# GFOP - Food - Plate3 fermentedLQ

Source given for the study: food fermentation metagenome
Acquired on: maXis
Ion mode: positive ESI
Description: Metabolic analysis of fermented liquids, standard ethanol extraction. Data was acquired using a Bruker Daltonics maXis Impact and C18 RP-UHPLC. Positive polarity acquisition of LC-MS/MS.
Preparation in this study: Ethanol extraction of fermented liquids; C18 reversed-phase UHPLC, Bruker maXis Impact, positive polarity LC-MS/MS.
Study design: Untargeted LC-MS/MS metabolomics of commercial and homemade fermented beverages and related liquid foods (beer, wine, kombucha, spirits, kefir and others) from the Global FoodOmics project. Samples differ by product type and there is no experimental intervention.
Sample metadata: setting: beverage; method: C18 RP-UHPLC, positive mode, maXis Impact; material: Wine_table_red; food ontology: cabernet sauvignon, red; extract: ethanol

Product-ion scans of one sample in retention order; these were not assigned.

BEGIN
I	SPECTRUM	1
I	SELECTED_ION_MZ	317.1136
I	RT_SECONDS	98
m/z  INTENSITY
105.0350  13
147.0437  3
149.0603  38
150.0661  4
151.0215  4
165.0551  8
169.0480  100
170.0521  7
221.0330  6
END

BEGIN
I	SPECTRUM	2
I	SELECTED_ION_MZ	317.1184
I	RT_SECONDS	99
m/z  INTENSITY
105.0341  12
123.0443  5
147.0476  4
149.0601  43
150.0636  4
151.0180  4
156.0190  3
165.0553  7
169.0479  100
170.0503  6
221.0350  5
317.1184  3
END

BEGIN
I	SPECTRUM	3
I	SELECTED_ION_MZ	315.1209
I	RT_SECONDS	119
m/z  INTENSITY
105.0346  39
123.0457  5
131.0022  5
147.0436  4
149.0176  3
149.0607  100
150.0634  12
165.0545  9
167.0259  4
169.0489  6
171.1011  6
END

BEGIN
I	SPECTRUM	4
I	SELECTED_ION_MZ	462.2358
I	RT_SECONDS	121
m/z  INTENSITY
123.0450  10
151.0378  4
163.0387  4
165.0584  9
177.0520  4
193.0488  18
193.0881  4
217.1220  4
221.0399  5
229.1242  5
243.0843  100
244.0861  10
244.1198  4
247.1313  8
262.1303  3
265.1441  16
303.0508  17
304.0476  4
327.0843  7
345.0928  5
END

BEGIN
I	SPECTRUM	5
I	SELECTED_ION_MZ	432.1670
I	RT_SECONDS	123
m/z  INTENSITY
116.0690  5
123.0450  23
124.0478  5
136.0778  4
147.0431  14
149.0124  4
153.0514  5
165.0552  100
166.0601  11
195.0658  5
203.1028  24
207.0464  5
207.0696  11
243.0817  9
289.0618  4
299.0923  4
317.1013  63
318.1068  10
429.1777  4
END

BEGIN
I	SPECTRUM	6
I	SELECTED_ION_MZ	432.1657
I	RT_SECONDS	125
m/z  INTENSITY
115.0389  4
123.0452  16
147.0462  13
149.0113  4
153.0480  4
156.1381  4
165.0125  5
165.0550  100
166.0577  17
167.0239  6
203.1038  19
207.0666  14
243.0847  4
281.0833  6
317.1013  76
318.1065  16
END

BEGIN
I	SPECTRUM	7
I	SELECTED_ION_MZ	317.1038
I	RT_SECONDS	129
m/z  INTENSITY
72.0821  5
105.0345  47
106.0381  4
123.0451  7
147.0447  13
149.0602  100
150.0640  16
153.0582  4
159.1121  4
163.0335  4
165.0554  37
169.0491  7
171.1051  5
171.1502  3
173.1276  5
179.0697  4
191.0241  3
207.0674  4
221.0355  5
END

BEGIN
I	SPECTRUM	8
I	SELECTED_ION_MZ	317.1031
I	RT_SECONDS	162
m/z  INTENSITY
102.0916  8
105.0351  32
106.0372  4
123.0440  7
123.1188  5
147.0465  6
149.0603  100
150.0632  12
159.1115  8
165.0561  19
221.0327  4
END

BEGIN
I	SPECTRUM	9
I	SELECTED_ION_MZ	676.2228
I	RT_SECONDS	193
m/z  INTENSITY
97.0280  3
109.0288  8
127.0386  9
145.0500  4
187.0612  26
205.0703  5
206.0796  4
273.0758  50
274.0804  9
297.0739  4
315.0862  7
329.1028  11
330.1068  4
331.0844  8
339.0870  11
341.1045  6
357.0978  100
358.1029  23
359.1061  4
365.1350  6
390.1187  4
561.1610  19
562.1610  4
END

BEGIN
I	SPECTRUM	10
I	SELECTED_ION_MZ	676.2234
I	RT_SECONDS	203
m/z  INTENSITY
97.0298  4
109.0299  11
116.0704  5
123.0474  4
127.0403  22
145.0498  4
187.0597  22
191.0700  6
207.0657  5
259.1209  6
273.0753  46
274.0764  10
300.1184  5
313.1145  4
315.0863  11
329.1043  11
330.1044  6
337.1090  7
339.0905  9
341.1028  14
357.0436  4
357.0963  100
358.0996  21
359.1122  7
365.1393  20
470.1776  4
471.1853  4
561.1638  15
END

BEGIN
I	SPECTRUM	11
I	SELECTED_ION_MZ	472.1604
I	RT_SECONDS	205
m/z  INTENSITY
86.0963  7
147.0445  10
148.0634  9
169.1105  5
181.0478  9
182.1178  7
183.1521  5
191.0698  10
197.1017  6
200.1314  15
201.0497  4
207.0666  6
218.1344  5
229.1552  7
259.0202  4
278.1052  12
296.1109  5
316.1526  6
320.1486  6
330.1045  7
332.1464  5
360.1469  15
469.1864  5
470.3108  8
472.1598  100
END

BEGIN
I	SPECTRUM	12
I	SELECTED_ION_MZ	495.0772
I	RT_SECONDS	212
m/z  INTENSITY
319.0456  100
320.0488  19
331.0807  14
END

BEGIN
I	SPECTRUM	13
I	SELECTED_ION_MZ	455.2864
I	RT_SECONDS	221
m/z  INTENSITY
70.0670  9
86.0611  7
86.0980  10
126.0576  4
183.1514  21
184.1493  3
191.0329  5
199.1436  4
199.1833  3
207.0692  5
211.1078  7
211.1460  17
212.1471  4
231.1332  29
232.1369  4
245.1495  100
246.1512  10
342.2032  62
343.2061  15
455.2903  5
END

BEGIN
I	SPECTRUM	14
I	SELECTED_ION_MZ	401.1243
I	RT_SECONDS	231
m/z  INTENSITY
177.0547  4
181.0513  21
190.0634  7
205.0496  5
235.0601  9
236.0684  8
251.0923  100
252.0966  11
253.0886  3
254.0591  3
266.0583  8
280.0713  3
281.0806  7
283.0606  3
299.0562  7
300.0624  7
301.0718  3
302.0797  4
309.0753  11
310.0819  4
315.0870  32
316.0913  9
317.0974  4
325.0704  12
326.0793  7
340.0963  9
END

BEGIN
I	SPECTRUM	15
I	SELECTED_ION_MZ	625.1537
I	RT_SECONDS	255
m/z  INTENSITY
463.1024  16
464.1053  4
477.9875  5
540.0054  11
558.0172  4
622.0284  100
623.0316  20
END

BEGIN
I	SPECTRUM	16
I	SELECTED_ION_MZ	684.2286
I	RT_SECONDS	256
m/z  INTENSITY
123.0443  10
147.0445  12
165.0563  89
166.0580  10
181.0508  10
195.0661  4
232.0987  14
291.0874  4
299.0959  4
317.1028  100
318.1042  18
319.1077  4
331.0787  12
357.0937  5
437.0973  4
477.1195  4
483.0898  4
622.0222  3
END

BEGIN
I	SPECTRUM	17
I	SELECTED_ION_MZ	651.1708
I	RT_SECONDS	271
m/z  INTENSITY
147.0443  9
337.1053  30
338.1094  6
447.1080  100
448.1108  32
449.1161  4
651.1771  4
END

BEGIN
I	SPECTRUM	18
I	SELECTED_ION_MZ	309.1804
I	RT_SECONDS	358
m/z  INTENSITY
131.0000  7
147.0931  33
148.0987  5
149.0136  12
161.1088  24
162.1113  8
175.0861  11
189.1009  15
207.1124  18
217.0714  5
217.0965  22
221.1303  10
235.1080  23
235.1413  17
263.1385  100
264.1446  15
END

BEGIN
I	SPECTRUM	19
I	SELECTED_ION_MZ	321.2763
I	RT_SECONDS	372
m/z  INTENSITY
131.0007  7
139.0715  6
149.0119  4
209.1505  100
210.1538  11
246.9847  4
321.2785  15
END

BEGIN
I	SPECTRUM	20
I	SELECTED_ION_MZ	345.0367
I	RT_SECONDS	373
m/z  INTENSITY
105.0344  13
106.0411  5
116.0073  3
139.9904  26
141.9891  8
149.0119  4
163.0747  10
243.0921  4
244.1060  3
271.0861  36
272.0947  47
273.0948  7
289.0560  5
307.0633  100
308.0674  17
309.0594  36
310.0608  4
END

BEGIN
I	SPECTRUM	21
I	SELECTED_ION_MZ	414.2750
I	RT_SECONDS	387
m/z  INTENSITY
133.0655  21
149.0602  100
150.0636  11
END

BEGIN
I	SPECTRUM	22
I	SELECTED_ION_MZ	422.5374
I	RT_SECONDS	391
m/z  INTENSITY
131.0021  75
149.0135  100
167.0238  19
297.4916  31
317.4949  43
348.5111  23
END

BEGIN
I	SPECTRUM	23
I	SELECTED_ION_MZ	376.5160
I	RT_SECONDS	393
m/z  INTENSITY
105.0339  19
149.0603  100
150.0602  9
END

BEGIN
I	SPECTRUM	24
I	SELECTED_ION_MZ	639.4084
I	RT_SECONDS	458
m/z  INTENSITY
639.4049  100
END

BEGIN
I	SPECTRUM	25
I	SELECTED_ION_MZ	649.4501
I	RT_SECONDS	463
m/z  INTENSITY
337.1045  89
338.1088  18
649.4482  100
END

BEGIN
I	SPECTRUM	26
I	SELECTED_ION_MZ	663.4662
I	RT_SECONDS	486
m/z  INTENSITY
622.0292  11
663.4653  100
END

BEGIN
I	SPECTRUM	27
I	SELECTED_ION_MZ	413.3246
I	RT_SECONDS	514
m/z  INTENSITY
410.4336  3
410.4713  12
411.4799  7
413.3239  100
END

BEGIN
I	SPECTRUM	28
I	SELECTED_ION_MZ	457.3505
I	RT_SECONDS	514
m/z  INTENSITY
457.3511  100
END

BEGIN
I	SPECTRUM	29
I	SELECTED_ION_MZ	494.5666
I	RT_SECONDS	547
m/z  INTENSITY
362.1922  6
494.5676  100
END

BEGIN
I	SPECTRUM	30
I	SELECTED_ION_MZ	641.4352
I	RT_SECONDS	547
m/z  INTENSITY
447.2919  4
641.4321  100
END

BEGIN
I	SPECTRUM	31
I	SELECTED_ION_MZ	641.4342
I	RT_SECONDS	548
m/z  INTENSITY
337.1008  5
641.4335  100
END

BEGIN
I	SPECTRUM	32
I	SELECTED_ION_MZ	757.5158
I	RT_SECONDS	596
m/z  INTENSITY
117.0924  7
184.0706  6
215.1555  4
563.3788  4
621.4107  5
755.4501  7
757.5199  100
END

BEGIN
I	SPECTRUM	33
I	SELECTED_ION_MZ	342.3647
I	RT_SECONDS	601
m/z  INTENSITY
88.0764  11
340.3572  100
END

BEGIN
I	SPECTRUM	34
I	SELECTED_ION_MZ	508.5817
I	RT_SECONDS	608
m/z  INTENSITY
270.3233  4
492.5551  4
508.5816  100
END

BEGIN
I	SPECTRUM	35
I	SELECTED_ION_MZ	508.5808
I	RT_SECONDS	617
m/z  INTENSITY
203.0541  4
508.5822  100
END

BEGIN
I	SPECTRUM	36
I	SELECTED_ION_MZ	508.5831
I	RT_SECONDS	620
m/z  INTENSITY
195.0938  4
203.0552  5
508.5829  100
END

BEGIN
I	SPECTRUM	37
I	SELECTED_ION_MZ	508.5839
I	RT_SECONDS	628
m/z  INTENSITY
254.2840  4
508.5812  100
END

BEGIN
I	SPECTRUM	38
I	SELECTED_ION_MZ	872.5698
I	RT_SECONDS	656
m/z  INTENSITY
190.9010  5
200.1217  3
203.0520  3
337.1001  3
417.2455  4
475.2859  6
533.3338  5
534.3254  2
591.3655  4
592.3676  2
649.4190  4
707.4664  3
765.4853  2
849.5646  2
870.5858  2
872.5728  100
END

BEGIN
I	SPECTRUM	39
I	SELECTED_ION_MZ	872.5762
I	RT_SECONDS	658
m/z  INTENSITY
87.0463  3
190.9022  6
200.1190  4
284.8145  3
365.1049  5
417.2417  3
475.2895  4
533.3300  6
591.3729  5
592.3697  3
649.4139  7
707.4606  4
823.5412  3
870.5997  4
872.5760  100
END

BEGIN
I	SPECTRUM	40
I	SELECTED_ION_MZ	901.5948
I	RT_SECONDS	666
m/z  INTENSITY
87.0440  4
99.0826  2
200.1215  2
316.2039  2
337.1057  3
359.2084  2
417.2519  2
475.2895  5
533.3329  5
591.3703  4
649.4146  3
707.4572  4
708.4510  2
765.4986  4
766.4979  2
881.5956  4
899.1176  3
899.6346  4
901.5972  100
END

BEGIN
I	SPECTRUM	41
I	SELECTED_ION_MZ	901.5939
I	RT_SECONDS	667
m/z  INTENSITY
87.0457  2
157.1219  4
190.8990  2
200.1223  3
229.1425  2
261.1738  2
337.1042  7
417.2453  4
475.2888  3
476.2908  2
533.3405  5
591.3703  8
649.4031  4
650.4194  2
707.4537  3
708.4584  2
765.5021  3
879.0741  2
899.1227  2
899.6152  2
901.5967  100
END

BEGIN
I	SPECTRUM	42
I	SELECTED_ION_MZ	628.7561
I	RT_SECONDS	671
m/z  INTENSITY
371.2456  4
380.2441  5
409.2685  6
505.3294  5
585.5270  5
621.4193  5
625.3821  5
628.7580  100
END

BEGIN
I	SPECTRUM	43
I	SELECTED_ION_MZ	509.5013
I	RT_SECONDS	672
m/z  INTENSITY
160.0360  21
203.0571  21
254.2463  100
255.2502  22
281.3001  20
282.2789  78
283.2817  28
506.5136  20
507.3408  25
END

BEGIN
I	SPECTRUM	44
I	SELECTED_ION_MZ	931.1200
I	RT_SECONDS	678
m/z  INTENSITY
87.0436  5
115.0756  3
157.1191  3
200.1221  2
215.1706  3
258.1624  3
337.1106  2
417.2373  3
475.2959  5
533.3237  6
591.3749  2
649.4169  3
707.4565  4
708.4586  3
765.5049  3
823.5549  3
881.5865  2
928.1207  2
928.6507  5
931.1179  100
END

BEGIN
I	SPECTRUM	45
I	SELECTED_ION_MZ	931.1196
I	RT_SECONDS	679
m/z  INTENSITY
87.0460  6
200.1229  3
229.1420  2
337.1009  4
417.2518  2
475.2903  3
505.3371  2
533.3337  4
591.3691  4
649.4060  6
650.4069  2
651.4010  2
707.4570  2
765.4908  6
823.5298  3
928.6470  3
929.1459  2
931.1188  100
END

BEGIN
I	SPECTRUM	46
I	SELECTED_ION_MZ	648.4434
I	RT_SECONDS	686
m/z  INTENSITY
135.0038  3
337.1053  100
338.1095  16
632.4044  3
648.4394  53
END

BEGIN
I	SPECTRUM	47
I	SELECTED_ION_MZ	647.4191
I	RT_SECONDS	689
m/z  INTENSITY
337.1053  100
338.1078  13
380.2464  5
481.8073  4
621.4211  4
632.7552  5
647.4183  47
END

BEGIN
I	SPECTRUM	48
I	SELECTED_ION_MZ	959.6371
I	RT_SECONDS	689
m/z  INTENSITY
99.0823  7
115.0765  2
200.1222  3
203.1279  2
337.1032  3
341.1946  3
475.2879  5
533.3304  2
563.3729  2
591.3700  3
649.4031  3
707.4484  5
708.4568  2
765.5026  2
823.5332  3
824.5345  3
881.5776  2
957.1625  3
957.6571  4
959.6373  100
END

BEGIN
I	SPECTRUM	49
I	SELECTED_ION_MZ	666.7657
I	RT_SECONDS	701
m/z  INTENSITY
87.0483  6
215.1493  6
256.9154  7
337.1016  6
417.2411  8
423.2598  7
452.2809  6
505.3279  5
539.3472  6
591.3682  7
651.7665  11
666.7693  100
END

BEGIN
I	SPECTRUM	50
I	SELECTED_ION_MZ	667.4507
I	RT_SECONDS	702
m/z  INTENSITY
135.0048  6
157.1214  3
337.1011  4
365.0968  4
365.1306  4
417.2491  4
423.2765  3
447.3019  3
467.3071  3
475.2870  4
496.3273  3
505.3351  4
533.3278  3
563.3784  3
591.3640  3
651.4357  4
651.7740  4
652.0863  4
667.4479  100
END

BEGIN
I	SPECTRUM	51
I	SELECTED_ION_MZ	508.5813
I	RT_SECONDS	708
m/z  INTENSITY
135.0018  7
256.2639  4
508.5782  100
END
